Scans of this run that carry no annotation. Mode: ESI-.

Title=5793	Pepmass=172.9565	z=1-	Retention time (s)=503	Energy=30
n,m/e,Rel. Int.
1,154.946,999
2,172.956,201
3,76.968,22

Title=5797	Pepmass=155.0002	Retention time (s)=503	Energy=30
n,m/e,Rel. Int.
1,72.991,999
2,73.028,215
3,113.783,170
4,89.490,147
5,75.365,146

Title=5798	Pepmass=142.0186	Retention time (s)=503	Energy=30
n,m/e,Rel. Int.
1,112.602,999
2,122.522,942
3,130.682,930
4,83.086,907

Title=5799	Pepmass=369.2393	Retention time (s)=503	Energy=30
n,m/e,Rel. Int.
1,89.976,999
2,285.255,972
3,216.930,972
4,89.098,902

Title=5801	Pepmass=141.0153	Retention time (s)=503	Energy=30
n,m/e,Rel. Int.
1,79.449,999
2,128.957,802
3,122.210,770
4,70.187,720

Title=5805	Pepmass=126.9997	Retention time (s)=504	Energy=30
n,m/e,Rel. Int.
1,74.044,999
2,98.520,896
3,114.343,893
4,96.224,825

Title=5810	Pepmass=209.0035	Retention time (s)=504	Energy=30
n,m/e,Rel. Int.
1,127.000,999
2,141.015,243
3,76.969,54
4,94.979,38

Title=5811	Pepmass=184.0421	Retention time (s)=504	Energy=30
n,m/e,Rel. Int.
1,184.042,999
2,166.032,98
3,76.968,59
4,182.027,17
5,94.979,14

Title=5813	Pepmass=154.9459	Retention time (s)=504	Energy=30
n,m/e,Rel. Int.
1,154.946,999
2,72.991,90
3,134.975,15
4,71.934,14
5,78.890,14

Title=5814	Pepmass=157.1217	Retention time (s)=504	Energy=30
n,m/e,Rel. Int.
1,157.122,999
2,113.925,857
3,98.937,217
4,75.007,156
5,93.052,56
6,89.023,56
7,113.096,37

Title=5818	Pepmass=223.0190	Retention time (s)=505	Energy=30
n,m/e,Rel. Int.
1,141.015,999
2,99.005,34
3,141.051,31

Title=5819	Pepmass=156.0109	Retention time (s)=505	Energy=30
n,m/e,Rel. Int.
1,156.011,999
2,92.049,479
3,78.972,19
4,79.980,15

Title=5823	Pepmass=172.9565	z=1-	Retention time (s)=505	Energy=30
n,m/e,Rel. Int.
1,154.946,999
2,172.956,221

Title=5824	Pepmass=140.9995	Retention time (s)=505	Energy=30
n,m/e,Rel. Int.
1,74.276,999
2,138.784,930
3,128.456,882
4,136.613,836

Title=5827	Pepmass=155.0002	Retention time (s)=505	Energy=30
n,m/e,Rel. Int.
1,72.992,999
2,81.335,133
3,91.827,127
4,76.735,113

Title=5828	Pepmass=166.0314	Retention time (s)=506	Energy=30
n,m/e,Rel. Int.
1,166.030,999
2,133.018,877
3,93.942,781
4,91.987,735

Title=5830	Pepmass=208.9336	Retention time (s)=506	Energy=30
n,m/e,Rel. Int.
1,127.000,999
2,141.015,192
3,76.969,35

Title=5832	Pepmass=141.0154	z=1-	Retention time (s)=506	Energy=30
n,m/e,Rel. Int.
1,106.659,999
2,102.970,839

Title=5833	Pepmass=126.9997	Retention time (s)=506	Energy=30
n,m/e,Rel. Int.
1,84.501,999
2,86.351,979
3,85.201,909

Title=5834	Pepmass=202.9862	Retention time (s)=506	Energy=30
n,m/e,Rel. Int.
1,174.991,999
2,160.976,358
3,202.986,335
4,132.981,50
5,76.982,23

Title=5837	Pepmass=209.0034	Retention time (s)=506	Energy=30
n,m/e,Rel. Int.
1,127.000,999
2,141.016,234
3,191.056,61
4,84.989,51
5,164.159,43
6,135.874,40

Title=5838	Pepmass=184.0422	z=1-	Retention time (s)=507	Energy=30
n,m/e,Rel. Int.
1,184.042,999
2,166.032,106
3,76.968,54
4,94.979,25
5,182.027,16

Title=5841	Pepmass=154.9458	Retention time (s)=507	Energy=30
n,m/e,Rel. Int.
1,154.946,999
2,72.991,89
3,78.957,14
4,126.164,13

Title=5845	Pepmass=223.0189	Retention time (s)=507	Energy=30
n,m/e,Rel. Int.
1,141.015,999
2,99.005,28
3,141.051,23

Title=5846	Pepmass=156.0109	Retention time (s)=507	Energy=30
n,m/e,Rel. Int.
1,156.011,999
2,92.049,441
3,78.972,35
4,79.980,33

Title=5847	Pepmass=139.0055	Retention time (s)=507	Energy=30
n,m/e,Rel. Int.
1,96.959,999
2,139.005,234
3,91.319,46
4,112.663,40
5,71.121,39

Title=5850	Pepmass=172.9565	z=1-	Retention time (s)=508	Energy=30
n,m/e,Rel. Int.
1,154.946,999
2,172.956,198

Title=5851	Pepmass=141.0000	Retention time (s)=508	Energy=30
n,m/e,Rel. Int.
1,92.075,999
2,91.929,982
3,71.035,945
4,124.067,939
5,100.969,904
6,134.030,897
7,128.158,877
8,83.992,876
9,109.863,853
10,101.001,819
11,114.036,753
12,81.054,736

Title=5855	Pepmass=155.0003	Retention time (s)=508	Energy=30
n,m/e,Rel. Int.
1,72.992,999
2,74.262,133
3,102.772,131
4,82.902,121

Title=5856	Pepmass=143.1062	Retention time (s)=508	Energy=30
n,m/e,Rel. Int.
1,143.106,999
2,97.429,174
3,97.393,169

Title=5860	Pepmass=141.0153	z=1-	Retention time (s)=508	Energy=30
n,m/e,Rel. Int.
1,103.258,999
2,73.880,962

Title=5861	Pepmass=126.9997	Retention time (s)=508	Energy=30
n,m/e,Rel. Int.
1,78.286,999
2,104.827,911
3,77.878,871

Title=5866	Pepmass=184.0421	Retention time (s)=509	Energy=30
n,m/e,Rel. Int.
1,184.042,999
2,166.031,96
3,76.969,73
4,94.979,17
5,182.026,15
6,93.010,12
7,166.085,12

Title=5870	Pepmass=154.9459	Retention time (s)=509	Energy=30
n,m/e,Rel. Int.
1,154.946,999
2,72.992,107

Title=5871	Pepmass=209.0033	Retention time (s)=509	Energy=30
n,m/e,Rel. Int.
1,127.000,999
2,141.015,161
3,102.956,44
4,118.041,43
5,154.945,41
6,84.989,40
7,106.139,37

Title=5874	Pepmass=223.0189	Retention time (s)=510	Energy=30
n,m/e,Rel. Int.
1,141.015,999
2,99.005,32

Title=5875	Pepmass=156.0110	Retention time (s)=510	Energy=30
n,m/e,Rel. Int.
1,156.011,999
2,92.049,494
3,79.980,37
4,78.972,13

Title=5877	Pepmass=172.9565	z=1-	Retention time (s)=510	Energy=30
n,m/e,Rel. Int.
1,154.946,999
2,172.956,197

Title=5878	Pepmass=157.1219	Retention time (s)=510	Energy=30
n,m/e,Rel. Int.
1,157.122,999
2,113.925,838
3,98.937,208
4,75.007,207
5,89.023,127
6,93.053,116
7,113.095,31

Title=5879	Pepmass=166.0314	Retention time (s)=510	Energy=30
n,m/e,Rel. Int.
1,119.313,999
2,131.375,731

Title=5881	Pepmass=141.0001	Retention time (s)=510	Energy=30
n,m/e,Rel. Int.
1,113.487,999
2,120.107,892
3,101.427,868
4,138.957,864

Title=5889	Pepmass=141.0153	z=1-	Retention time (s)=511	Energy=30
n,m/e,Rel. Int.
1,88.396,999
2,80.104,836
3,71.474,745

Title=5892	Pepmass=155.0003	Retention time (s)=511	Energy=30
n,m/e,Rel. Int.
1,72.992,999
2,70.991,123
3,106.628,99
4,83.172,97

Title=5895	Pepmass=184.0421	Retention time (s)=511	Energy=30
n,m/e,Rel. Int.
1,184.042,999
2,166.031,90
3,76.968,28
4,94.979,27
5,182.028,15
6,155.816,11

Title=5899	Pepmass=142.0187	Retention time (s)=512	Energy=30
n,m/e,Rel. Int.
1,106.595,999
2,77.551,905
3,130.250,892
4,115.029,876
5,93.684,787

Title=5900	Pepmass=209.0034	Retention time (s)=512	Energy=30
n,m/e,Rel. Int.
1,127.000,999
2,141.015,234
3,191.054,50
4,203.187,49
5,88.984,30

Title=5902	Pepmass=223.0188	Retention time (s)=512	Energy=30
n,m/e,Rel. Int.
1,141.015,999
2,99.005,58
3,141.051,29

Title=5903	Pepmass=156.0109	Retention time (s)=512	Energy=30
n,m/e,Rel. Int.
1,156.011,999
2,92.049,467
3,79.979,39
4,78.972,17

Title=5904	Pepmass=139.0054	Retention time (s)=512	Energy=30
n,m/e,Rel. Int.
1,96.959,999
2,139.006,252
3,120.761,54
4,108.440,52

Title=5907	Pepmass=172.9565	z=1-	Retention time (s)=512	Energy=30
n,m/e,Rel. Int.
1,154.946,999
2,172.956,216
3,76.968,20

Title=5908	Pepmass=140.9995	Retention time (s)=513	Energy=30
n,m/e,Rel. Int.
1,81.215,999
2,80.876,947
3,72.998,856
4,90.821,824
5,85.795,818
6,73.613,795
7,76.851,773

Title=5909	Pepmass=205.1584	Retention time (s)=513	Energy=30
n,m/e,Rel. Int.
1,205.158,999
2,162.893,19
3,84.652,15
4,185.249,14
5,145.554,13

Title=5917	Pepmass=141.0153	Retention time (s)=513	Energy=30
n,m/e,Rel. Int.
1,75.515,999
2,73.135,962
3,114.879,944

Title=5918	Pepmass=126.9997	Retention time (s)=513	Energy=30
n,m/e,Rel. Int.
1,97.589,999
2,102.498,940

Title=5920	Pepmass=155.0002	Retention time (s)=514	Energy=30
n,m/e,Rel. Int.
1,72.992,999
2,87.007,129
3,78.772,96

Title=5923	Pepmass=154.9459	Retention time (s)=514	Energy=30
n,m/e,Rel. Int.
1,154.946,999
2,72.992,125
3,73.028,22
4,100.074,13

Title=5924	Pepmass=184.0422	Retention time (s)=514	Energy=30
n,m/e,Rel. Int.
1,184.042,999
2,166.032,88
3,76.968,51
4,94.979,46
5,182.026,15

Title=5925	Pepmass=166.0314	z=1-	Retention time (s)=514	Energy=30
n,m/e,Rel. Int.
1,106.987,999
2,101.368,934
3,114.536,921
4,108.550,875

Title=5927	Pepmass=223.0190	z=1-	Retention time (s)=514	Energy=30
n,m/e,Rel. Int.
1,141.015,999
2,99.005,35
3,141.052,29

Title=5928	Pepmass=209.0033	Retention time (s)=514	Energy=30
n,m/e,Rel. Int.
1,127.000,999
2,141.016,221
3,191.055,48
4,84.989,41
5,129.113,30

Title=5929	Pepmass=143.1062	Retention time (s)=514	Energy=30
n,m/e,Rel. Int.
1,143.106,999
2,99.048,145

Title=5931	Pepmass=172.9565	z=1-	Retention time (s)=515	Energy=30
n,m/e,Rel. Int.
1,154.946,999
2,172.956,200

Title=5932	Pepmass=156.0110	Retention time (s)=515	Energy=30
n,m/e,Rel. Int.
1,156.011,999
2,92.049,482
3,79.979,37
4,78.972,15

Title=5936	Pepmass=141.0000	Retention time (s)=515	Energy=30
n,m/e,Rel. Int.
1,91.044,999

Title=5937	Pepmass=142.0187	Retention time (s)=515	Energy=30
n,m/e,Rel. Int.
1,96.215,999
2,89.215,985

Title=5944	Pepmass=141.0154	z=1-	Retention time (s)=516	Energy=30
n,m/e,Rel. Int.
1,110.197,999
2,88.898,908

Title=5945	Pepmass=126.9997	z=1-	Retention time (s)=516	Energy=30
n,m/e,Rel. Int.
1,94.556,999
2,111.086,866

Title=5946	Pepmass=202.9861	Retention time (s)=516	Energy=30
n,m/e,Rel. Int.
1,174.991,999
2,202.986,560
3,160.975,446
4,121.028,44
5,132.980,33
6,178.694,23
7,113.231,22
8,96.679,20

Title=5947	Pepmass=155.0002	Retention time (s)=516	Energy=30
n,m/e,Rel. Int.
1,72.992,999
2,95.076,141
3,119.662,139
4,131.585,139

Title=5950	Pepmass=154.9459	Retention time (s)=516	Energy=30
n,m/e,Rel. Int.
1,154.946,999
2,72.991,111
3,95.664,12

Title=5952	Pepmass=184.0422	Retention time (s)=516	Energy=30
n,m/e,Rel. Int.
1,184.042,999
2,166.031,94
3,76.969,66
4,94.979,15
5,182.026,10
6,80.116,9
7,155.204,9

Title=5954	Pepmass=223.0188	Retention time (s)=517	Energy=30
n,m/e,Rel. Int.
1,141.015,999
2,99.005,27

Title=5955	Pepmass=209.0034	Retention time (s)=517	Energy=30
n,m/e,Rel. Int.
1,127.000,999
2,141.015,245
3,198.250,159
4,166.983,51
5,191.054,50
6,172.957,45
7,181.127,38

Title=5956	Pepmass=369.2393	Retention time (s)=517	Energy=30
n,m/e,Rel. Int.
1,254.905,999
2,130.905,792
3,341.409,691
4,266.985,562
5,176.922,528

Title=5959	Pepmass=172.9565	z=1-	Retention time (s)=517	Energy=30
n,m/e,Rel. Int.
1,154.946,999
2,172.956,218
3,76.968,21

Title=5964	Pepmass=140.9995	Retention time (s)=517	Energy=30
n,m/e,Rel. Int.
1,78.111,999
2,78.100,877
3,103.937,820
4,108.902,798
5,114.852,788
6,112.015,777
7,92.934,763
8,87.035,705
9,100.053,703
10,105.050,698
11,113.928,679
12,115.889,674
13,138.148,647
14,123.949,640

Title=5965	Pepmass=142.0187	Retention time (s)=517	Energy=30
n,m/e,Rel. Int.
1,127.360,999
2,137.779,885
3,108.400,857
4,107.940,814
5,79.926,813
6,90.827,808
7,107.626,798
8,82.253,797

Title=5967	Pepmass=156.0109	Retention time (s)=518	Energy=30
n,m/e,Rel. Int.
1,156.011,999
2,92.049,456
3,78.972,40
4,79.980,29

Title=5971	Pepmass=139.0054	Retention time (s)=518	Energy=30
n,m/e,Rel. Int.
1,96.959,999
2,139.005,238
3,91.785,42

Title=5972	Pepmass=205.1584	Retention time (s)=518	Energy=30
n,m/e,Rel. Int.
1,205.159,999
2,162.892,25
3,174.733,15
4,93.245,13

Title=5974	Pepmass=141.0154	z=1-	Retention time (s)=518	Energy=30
n,m/e,Rel. Int.
1,94.939,999
2,79.831,899
3,72.828,801

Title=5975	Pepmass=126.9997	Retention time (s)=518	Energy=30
n,m/e,Rel. Int.
1,103.164,999
2,82.727,909
3,74.535,819

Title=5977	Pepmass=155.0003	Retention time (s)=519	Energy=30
n,m/e,Rel. Int.
1,72.992,999
2,94.979,97
3,100.882,95
4,71.893,93

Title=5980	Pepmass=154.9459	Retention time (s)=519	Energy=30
n,m/e,Rel. Int.
1,154.946,999
2,72.992,129

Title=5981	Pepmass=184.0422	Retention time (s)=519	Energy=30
n,m/e,Rel. Int.
1,184.042,999
2,166.031,91
3,76.969,72
4,94.979,22
5,182.027,19
6,109.060,10
7,72.087,10
8,91.964,10

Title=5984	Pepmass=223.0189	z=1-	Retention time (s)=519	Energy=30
n,m/e,Rel. Int.
1,141.015,999
2,99.005,48

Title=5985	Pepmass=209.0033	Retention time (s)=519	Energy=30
n,m/e,Rel. Int.
1,127.000,999
2,141.016,98
3,76.969,43
4,141.099,42

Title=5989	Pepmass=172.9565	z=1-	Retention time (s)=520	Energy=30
n,m/e,Rel. Int.
1,154.946,999
2,172.956,201

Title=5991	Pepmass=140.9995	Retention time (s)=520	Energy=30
n,m/e,Rel. Int.
1,100.210,999
2,76.628,843
3,95.864,792

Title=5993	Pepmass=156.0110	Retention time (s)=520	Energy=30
n,m/e,Rel. Int.
1,156.011,999
2,92.049,508
3,79.980,35
4,78.972,13

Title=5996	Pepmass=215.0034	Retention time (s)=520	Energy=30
n,m/e,Rel. Int.
1,154.946,999
2,149.115,370
3,147.100,170
4,172.956,168
5,196.992,122
6,93.052,68
7,142.996,36
8,138.038,36
9,203.189,35
10,143.999,30
11,159.010,25
12,92.049,23
13,139.041,21

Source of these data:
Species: Homo sapiens
MS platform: Thermo Q Exactive Plus Orbitrap
This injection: material: jejunum lumen supernatant; method: CSH, negative mode; time: time point 1; factor: Time point 1
Study: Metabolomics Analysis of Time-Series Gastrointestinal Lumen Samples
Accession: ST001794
